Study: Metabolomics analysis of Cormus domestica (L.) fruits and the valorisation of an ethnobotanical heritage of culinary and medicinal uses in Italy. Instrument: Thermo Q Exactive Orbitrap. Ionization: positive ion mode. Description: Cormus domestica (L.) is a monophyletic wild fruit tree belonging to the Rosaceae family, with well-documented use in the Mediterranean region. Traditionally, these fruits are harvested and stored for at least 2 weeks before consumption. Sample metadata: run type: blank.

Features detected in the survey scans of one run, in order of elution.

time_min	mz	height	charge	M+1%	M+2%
13.67	151.9720	3.2e5	-	-	-
13.71	297.2786	1.1e6	1	26	-
13.71	146.9940	2.8e5	-	-	-
13.72	175.0962	2.7e5	-	-	-
13.79	161.9726	3.4e5	-	-	-
13.79	187.1690	2.7e5	-	-	-
13.81	140.9398	5.8e5	-	-	-
13.85	155.9743	2.6e5	-	-	-
13.87	187.9639	2.9e5	-	-	-
13.96	145.9972	2.9e5	-	-	-
13.99	176.9741	3.1e5	-	-	-
14.01	125.9860	1.1e6	-	-	-
14.03	125.9860	9.4e5	-	-	-
14.05	120.9806	1.9e6	-	-	-
14.06	142.9662	2.7e5	-	-	-
14.11	297.0822	2.5e5	-	-	-
14.12	146.9373	4.7e5	-	-	-
14.17	112.9657	2.2e6	-	-	-
14.17	103.9554	1.8e6	-	-	-
14.17	169.9600	1.6e6	-	-	-
14.17	137.9798	1.4e6	-	-	-
14.17	126.9366	1.3e6	-	-	-
14.17	181.9788	1.3e6	-	-	-
14.17	114.9639	1.3e6	-	-	-
14.17	171.9587	1.1e6	-	-	-
14.17	146.9440	9.6e5	-	-	-
14.17	118.9672	8.9e5	-	-	-
14.17	105.9536	8.1e5	-	-	-
14.17	105.9628	7.6e5	-	-	-
14.17	183.9757	7.5e5	-	-	-
14.17	126.9813	7.5e5	-	-	-
14.17	128.9335	7.4e5	-	-	-
14.17	140.0680	7.1e5	-	-	-
14.17	148.9430	7.0e5	-	-	-
14.17	185.9745	6.0e5	-	-	-
14.17	176.9737	5.5e5	-	-	-
14.17	107.9597	5.2e5	-	-	-
14.17	130.9324	4.8e5	-	-	-
14.17	94.9551	4.6e5	-	-	-
14.17	119.9750	4.1e5	-	-	-
14.17	98.9611	3.7e5	-	-	-
14.17	141.9208	3.3e5	-	-	-
14.17	189.9798	3.3e5	-	-	-
14.17	172.9423	3.3e5	-	-	-
14.19	130.9816	1.1e6	-	-	-
14.19	116.9660	2.8e5	-	-	-
14.19	108.9581	8.6e5	-	-	-
14.20	125.0024	2.8e5	-	-	-
14.21	120.9806	1.9e6	-	-	-
14.21	158.9765	4.9e5	-	-	-
14.25	120.9806	2.1e6	-	-	-
14.26	163.9400	4.1e5	-	-	-
14.27	258.2506	4.5e5	-	-	-
14.27	173.1534	2.7e5	-	-	-
14.29	148.9757	1.2e6	-	-	-
14.29	164.9479	8.9e5	-	-	-
14.31	153.9557	3.2e5	-	-	-
14.33	135.9452	6.2e5	-	-	-
14.38	120.9806	2.0e6	-	-	-
14.49	158.9628	1.0e6	-	-	-
14.57	120.9806	1.7e6	-	-	-
14.57	158.9628	1.0e6	-	-	-
14.64	120.9806	1.8e6	-	-	-
14.68	125.9861	1.7e6	-	-	-
14.71	120.9806	1.7e6	-	-	-
14.72	125.9861	1.8e6	-	-	-
14.73	79.0177	3.1e5	-	-	-
14.78	158.9628	1.0e6	-	-	-
14.80	120.9806	1.5e6	-	-	-
14.80	148.9756	8.5e5	-	-	-
14.89	148.9756	8.1e5	-	-	-
14.93	148.9756	7.9e5	-	-	-
